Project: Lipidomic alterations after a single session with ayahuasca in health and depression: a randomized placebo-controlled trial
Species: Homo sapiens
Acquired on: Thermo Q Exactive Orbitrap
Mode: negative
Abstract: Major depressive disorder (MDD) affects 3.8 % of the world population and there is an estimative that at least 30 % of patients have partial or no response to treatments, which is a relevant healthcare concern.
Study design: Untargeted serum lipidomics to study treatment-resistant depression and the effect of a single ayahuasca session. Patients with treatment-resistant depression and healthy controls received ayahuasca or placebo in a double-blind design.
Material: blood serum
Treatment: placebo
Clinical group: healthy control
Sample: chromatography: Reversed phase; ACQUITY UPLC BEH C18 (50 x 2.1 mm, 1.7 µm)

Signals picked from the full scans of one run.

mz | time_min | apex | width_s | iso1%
574.9504 | 13.43 | 8.4e5 | 8 | 43
396.9830 | 13.43 | 6.6e5 | 18 | -
238.9894 | 13.43 | 5.3e5 | 19 | -
217.0388 | 13.44 | 2.0e6 | 28 | -
523.0207 | 13.44 | 1.8e6 | 12 | -
350.9476 | 13.44 | 1.6e6 | 15 | -
568.9481 | 13.44 | 1.3e6 | 11 | 22
254.9487 | 13.44 | 1.1e6 | 12 | -
600.9689 | 13.44 | 6.8e5 | 10 | -
379.0036 | 13.44 | 6.3e5 | 11 | -
656.9542 | 13.44 | 6.3e5 | 8 | 45
447.0350 | 13.44 | 6.3e5 | 19 | 33
217.0885 | 13.44 | 5.9e5 | 12 | -
427.0021 | 13.44 | 5.3e5 | 9 | -
299.0060 | 13.45 | 3.2e7 | 27 | -
283.0285 | 13.45 | 6.2e6 | 24 | 17
360.0165 | 13.45 | 2.9e6 | 14 | -
599.0070 | 13.45 | 1.7e6 | 10 | -
302.9988 | 13.45 | 8.5e5 | 21 | -
334.9701 | 13.45 | 7.6e5 | 12 | -
301.0106 | 13.45 | 6.8e5 | 23 | -
216.9189 | 13.45 | 6.0e5 | 15 | -
428.9151 | 13.45 | 5.1e5 | 13 | -
456.9954 | 13.47 | 1.5e7 | 15 | 14
441.0177 | 13.47 | 4.1e6 | 14 | 22
775.6127 | 13.47 | 1.8e6 | 4 | -
540.0017 | 13.47 | 1.2e6 | 12 | 25
703.0047 | 13.47 | 8.8e5 | 13 | 20
605.0237 | 13.47 | 5.8e5 | 10 | -
270.9259 | 13.47 | 5.7e5 | 16 | -
217.0170 | 13.47 | 5.7e5 | 26 | -
201.0255 | 13.48 | 4.2e7 | 26 | 10
374.9920 | 13.48 | 3.8e7 | 18 | 11
218.0062 | 13.48 | 1.6e7 | 26 | 17
614.9843 | 13.48 | 5.3e6 | 12 | 19
365.0314 | 13.48 | 1.5e6 | 22 | -
681.0101 | 13.48 | 7.5e5 | 10 | -
460.9884 | 13.48 | 7.4e5 | 16 | -
501.0261 | 13.48 | 6.4e5 | 11 | 51
756.9957 | 13.48 | 6.1e5 | 7 | 29
814.9441 | 13.48 | 5.4e5 | 7 | -
524.0229 | 13.48 | 5.1e5 | 10 | -
359.0146 | 13.49 | 1.3e7 | 15 | -
532.9812 | 13.49 | 5.6e6 | 15 | 23
517.0036 | 13.49 | 3.2e6 | 15 | 26
696.9875 | 13.49 | 2.6e6 | 11 | 19
361.0112 | 13.49 | 2.0e6 | 15 | 16
378.9850 | 13.49 | 1.6e6 | 16 | -
686.5687 | 13.49 | 1.5e6 | 4 | 43
659.5502 | 13.49 | 1.0e6 | 4 | -
216.9888 | 13.49 | 6.4e5 | 25 | -
674.9929 | 13.49 | 6.2e5 | 10 | -
352.9446 | 13.49 | 6.1e5 | 13 | -
600.0093 | 13.49 | 5.9e5 | 9 | 60
854.9765 | 13.49 | 5.4e5 | 17 | 34
682.9710 | 13.49 | 5.2e5 | 10 | -
772.9739 | 13.50 | 1.1e6 | 12 | 27
778.9912 | 13.50 | 8.5e5 | 12 | -
314.9801 | 13.50 | 6.0e5 | 18 | -
536.9742 | 13.50 | 5.7e5 | 12 | -
217.0029 | 13.52 | 2.3e8 | 28 | -
220.9958 | 13.52 | 5.0e6 | 26 | -
690.9706 | 13.52 | 1.2e6 | 12 | 25
343.0369 | 13.52 | 1.1e6 | 15 | 32
218.9990 | 13.54 | 1.7e6 | 25 | -
217.0117 | 13.56 | 1.3e6 | 24 | -
217.0872 | 13.56 | 6.4e5 | 18 | -
264.9461 | 13.56 | 5.2e5 | 18 | -
224.9928 | 13.60 | 5.1e5 | 28 | -
216.9161 | 13.61 | 5.6e5 | 22 | -
134.8649 | 13.66 | 5.8e5 | 10 | -
132.8678 | 13.67 | 8.6e5 | 15 | -
276.9313 | 13.76 | 9.1e5 | 6 | -
254.9493 | 13.77 | 8.3e5 | 7 | -
194.9280 | 13.77 | 7.5e5 | 5 | -
146.9659 | 13.80 | 1.5e7 | 13 | -
